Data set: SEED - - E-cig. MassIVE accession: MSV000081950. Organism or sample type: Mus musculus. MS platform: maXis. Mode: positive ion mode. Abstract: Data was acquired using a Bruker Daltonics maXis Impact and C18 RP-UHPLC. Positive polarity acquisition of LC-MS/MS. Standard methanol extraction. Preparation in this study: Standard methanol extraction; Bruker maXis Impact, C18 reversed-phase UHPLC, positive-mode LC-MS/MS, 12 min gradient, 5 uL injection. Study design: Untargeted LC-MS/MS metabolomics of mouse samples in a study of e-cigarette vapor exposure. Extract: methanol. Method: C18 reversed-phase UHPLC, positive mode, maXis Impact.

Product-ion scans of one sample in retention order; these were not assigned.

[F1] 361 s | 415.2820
135.112 44
149.130 50
161.135 61
201.158 51
211.147 63
337.255 61
355.263 94
357.278 73
373.271 50
413.268 999
415.280 403

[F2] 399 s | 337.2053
319.195 303
320.196 51
335.192 67
337.206 999

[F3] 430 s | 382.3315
321.211 233
322.215 65
339.221 999
340.223 204
341.227 42
345.238 56
357.231 417
358.233 72
375.246 50

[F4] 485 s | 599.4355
319.195 275
320.199 104
337.206 999
338.209 256
355.215 99

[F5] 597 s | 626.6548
191.900 34
351.966 37
415.980 39
476.996 42
477.991 43
478.987 68
540.002 44
541.009 125
542.015 60
559.021 42
560.027 38
622.036 45
623.032 999
624.034 660
625.041 68

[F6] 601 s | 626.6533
190.902 97
393.971 61
476.999 36
477.998 35
478.992 60
540.005 44
541.010 110
542.010 75
559.027 68
560.022 37
622.033 38
623.032 999
624.033 716
625.037 102

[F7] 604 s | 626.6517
190.902 56
395.978 44
457.985 33
478.989 41
540.001 62
541.013 165
542.018 55
559.018 47
622.020 31
623.032 999
624.031 637
625.038 111

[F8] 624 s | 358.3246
161.094 71
190.901 53
203.143 180
217.160 49
219.175 999
220.178 172
273.222 268
343.298 184
358.320 49

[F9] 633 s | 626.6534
190.901 108
414.979 38
476.997 56
477.994 52
478.993 78
540.006 32
541.005 158
542.009 85
559.022 49
622.026 47
623.031 999
624.034 791
625.042 97

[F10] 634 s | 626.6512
124.088 42
190.902 236
191.902 43
352.945 39
456.993 61
478.992 110
479.986 37
540.002 49
541.012 241
542.008 89
559.000 48
622.034 52
623.028 999
624.031 909
625.038 106
